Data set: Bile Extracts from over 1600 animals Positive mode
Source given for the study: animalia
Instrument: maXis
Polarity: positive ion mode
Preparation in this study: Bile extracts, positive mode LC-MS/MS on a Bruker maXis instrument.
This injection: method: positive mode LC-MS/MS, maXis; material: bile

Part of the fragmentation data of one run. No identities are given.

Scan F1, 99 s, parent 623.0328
ProductMz,Relative intensity
269.937,6
289.942,8
290.928,5
331.954,15
351.961,12
353.957,6
393.971,26
413.975,14
415.973,15
455.984,23
457.979,6
475.996,26
477.991,43
478.991,6
540.006,100
541.006,13
558.018,32
623.031,90

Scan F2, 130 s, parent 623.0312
ProductMz,Relative intensity
204.975,6
289.942,7
290.929,6
331.953,14
351.959,10
353.956,6
393.969,25
413.978,16
415.969,14
455.985,23
457.986,7
475.995,24
477.990,42
540.007,100
541.008,14
558.016,36
559.016,6
623.031,96

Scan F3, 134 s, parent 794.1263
ProductMz,Relative intensity
144.080,100
145.088,22
173.041,7
173.107,45
174.067,5
202.877,6
286.067,5
296.077,5
433.774,6
496.748,6
621.973,10
622.032,24
623.035,8
643.897,5

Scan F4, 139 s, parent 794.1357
ProductMz,Relative intensity
143.066,2
144.081,100
145.083,8
173.108,65
174.110,13
177.010,2
195.024,2
209.119,2
246.981,2
622.017,19
623.041,4

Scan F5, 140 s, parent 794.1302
ProductMz,Relative intensity
144.081,100
145.061,2
145.083,9
173.109,39
174.109,5
621.965,4
622.026,21
623.032,2

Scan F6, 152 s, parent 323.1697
ProductMz,Relative intensity
95.085,7
124.080,6
132.076,25
133.103,5
136.046,4
136.088,6
138.088,14
140.075,12
150.090,6
164.109,54
165.111,7
182.096,33
186.088,25
188.109,7
192.043,5
192.101,100
193.105,10
235.225,5

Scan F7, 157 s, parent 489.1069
ProductMz,Relative intensity
102.047,4
200.062,5
225.127,5
230.091,4
248.070,5
270.029,11
270.120,4
275.066,6
293.035,6
293.080,21
294.075,7
295.072,10
311.063,5
312.065,6
313.080,100
314.075,13
318.135,4
429.144,4

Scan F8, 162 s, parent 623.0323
ProductMz,Relative intensity
269.933,6
289.942,7
290.928,6
331.953,11
333.950,5
351.958,10
393.969,20
413.975,11
415.973,14
455.984,18
457.982,6
475.996,19
477.988,35
478.986,5
540.006,100
541.009,12
558.019,34
623.029,96

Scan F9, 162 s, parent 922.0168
ProductMz,Relative intensity
301.041,1
301.077,11
302.082,2
303.067,2
421.227,1
545.006,1
622.022,1
677.974,2
712.952,1
769.966,1
789.984,2
790.824,1
828.011,1
922.011,100

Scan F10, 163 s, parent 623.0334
ProductMz,Relative intensity
287.944,6
289.944,7
290.929,6
291.937,6
331.955,16
351.958,11
393.970,25
413.975,17
415.971,14
455.984,20
457.984,5
475.992,29
477.988,38
478.990,6
540.006,100
541.005,14
558.015,33
623.031,87

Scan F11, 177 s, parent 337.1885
ProductMz,Relative intensity
124.080,7
136.088,26
138.040,5
138.094,9
144.107,7
153.104,5
154.108,9
178.093,5
182.093,100
183.104,8
185.063,6
185.084,9
192.108,7
200.065,5
200.105,27
219.992,5
227.083,6
290.895,5

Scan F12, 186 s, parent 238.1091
ProductMz,Relative intensity
103.053,21
105.037,6
107.073,6
114.044,6
117.063,7
120.083,100
121.087,16
131.088,6
139.073,7
160.073,10
178.095,8
182.133,11
188.073,11
189.077,7
190.091,13
192.100,6
216.979,8
220.104,9

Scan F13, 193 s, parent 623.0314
ProductMz,Relative intensity
269.937,6
289.943,6
331.952,12
351.958,9
353.957,7
393.972,21
395.966,5
413.978,15
415.971,12
455.987,19
457.985,7
475.993,22
477.990,40
540.006,100
541.007,13
558.017,35
559.018,5
623.031,87

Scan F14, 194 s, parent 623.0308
ProductMz,Relative intensity
287.952,6
289.943,8
290.931,7
331.954,15
351.956,8
353.961,5
393.970,30
413.977,16
415.973,15
455.986,20
457.987,9
475.991,25
477.989,37
478.993,5
540.004,100
541.014,13
558.017,32
623.032,91

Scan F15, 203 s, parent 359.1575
ProductMz,Relative intensity
144.086,7
152.066,7
164.069,7
194.081,8
203.048,21
204.064,100
205.065,18
206.041,28
206.073,13
220.035,7
220.062,9
221.065,11
228.089,8
234.066,10
255.115,11
259.107,8
268.095,8
359.162,88

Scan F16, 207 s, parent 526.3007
ProductMz,Relative intensity
159.119,17
223.150,20
253.197,18
255.210,45
257.230,17
279.207,68
280.212,20
296.239,28
297.164,20
297.223,100
298.227,23
313.221,19
314.248,90
315.244,27
330.242,27
332.257,77
333.266,27
350.258,29

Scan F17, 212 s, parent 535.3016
ProductMz,Relative intensity
126.025,4
142.935,3
225.099,3
321.229,4
323.245,26
324.258,6
339.236,6
340.243,5
341.250,16
342.248,7
357.254,14
358.246,3
359.161,5
359.270,100
360.271,15
361.251,3
361.280,5
535.302,23

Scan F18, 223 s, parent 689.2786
ProductMz,Relative intensity
279.112,5
281.126,13
282.129,2
299.137,4
303.131,3
323.100,23
324.099,5
325.115,76
326.116,11
343.126,2
355.127,9
356.131,3
357.058,3
357.142,100
358.144,17
359.152,4

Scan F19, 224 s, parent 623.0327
ProductMz,Relative intensity
287.950,4
289.944,6
290.928,5
331.954,11
333.955,5
351.960,6
393.970,22
413.974,12
415.973,13
455.988,21
457.983,6
475.994,19
477.991,32
478.991,5
540.006,100
541.010,14
558.019,32
623.033,84

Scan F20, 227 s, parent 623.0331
ProductMz,Relative intensity
289.942,6
329.956,5
331.956,11
333.949,5
351.960,14
353.959,6
393.971,20
395.962,6
413.973,12
415.972,15
455.987,19
457.984,7
475.996,25
477.988,43
540.006,100
541.008,13
558.017,38
623.032,94

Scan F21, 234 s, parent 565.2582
ProductMz,Relative intensity
109.108,3
121.096,3
180.104,3
199.021,13
217.031,3
301.210,3
371.227,5
387.164,3
387.304,3
389.227,100
390.164,5
390.235,34
391.239,3
407.237,11
430.256,4
454.157,2
502.378,2
565.256,65

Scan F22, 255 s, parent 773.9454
ProductMz,Relative intensity
319.240,3
337.252,16
338.255,4
462.266,100
463.269,30
464.267,9
480.277,40
481.279,13
482.278,4
498.287,28
499.291,8
500.292,3
516.298,10
517.304,3

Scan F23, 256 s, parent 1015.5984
ProductMz,Relative intensity
319.245,3
337.251,19
338.254,4
462.267,100
463.271,31
464.269,10
465.269,2
480.277,36
481.282,13
482.280,3
498.288,22
499.290,7
500.276,2
516.301,6
538.281,4
554.245,2

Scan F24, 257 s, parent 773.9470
ProductMz,Relative intensity
319.242,3
337.251,17
338.256,4
462.266,100
463.270,30
464.268,9
480.276,44
481.280,14
482.280,4
498.287,26
499.290,8
500.288,3
516.299,10
517.301,3

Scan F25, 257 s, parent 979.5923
ProductMz,Relative intensity
319.244,3
335.235,7
337.251,19
338.254,5
410.269,5
428.277,10
429.281,4
446.290,25
447.291,7
462.265,100
463.266,29
464.297,17
465.302,6
480.277,39
481.285,10
498.289,20
499.291,6
516.297,5

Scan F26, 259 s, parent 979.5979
ProductMz,Relative intensity
337.249,23
410.274,9
428.284,7
446.291,13
462.142,5
462.198,9
462.266,100
463.266,17
464.289,22
480.277,39
481.277,14
498.227,5
498.269,12
499.293,6
516.295,9
538.265,7
538.281,8
554.244,13

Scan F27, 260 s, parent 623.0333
ProductMz,Relative intensity
204.972,6
287.947,7
289.945,8
309.951,5
331.956,12
351.957,6
393.970,25
395.968,6
413.978,16
415.973,12
455.987,20
475.993,24
477.990,39
478.982,5
540.006,100
541.011,13
558.017,32
623.032,86

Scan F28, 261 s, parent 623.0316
ProductMz,Relative intensity
289.946,6
291.938,5
331.954,12
333.953,5
351.959,11
353.955,6
393.968,21
413.980,14
415.971,14
455.989,24
457.984,8
475.993,20
477.990,38
478.979,5
540.006,100
541.011,13
558.018,30
623.029,83

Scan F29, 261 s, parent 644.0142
ProductMz,Relative intensity
246.225,8
255.213,6
281.172,5
313.114,7
465.275,16
466.272,6
486.275,6
526.265,6
554.244,100
555.249,27
556.205,6
556.259,13
557.262,5
572.268,12
573.239,10
627.346,6
641.310,6
642.311,7

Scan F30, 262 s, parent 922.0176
ProductMz,Relative intensity
237.131,2
281.210,2
299.243,2
337.256,7
355.264,3
373.269,4
460.246,2
462.203,3
462.263,14
463.283,5
464.262,3
480.270,7
516.305,2
520.235,2
554.250,3
560.259,4
789.996,2
922.016,100
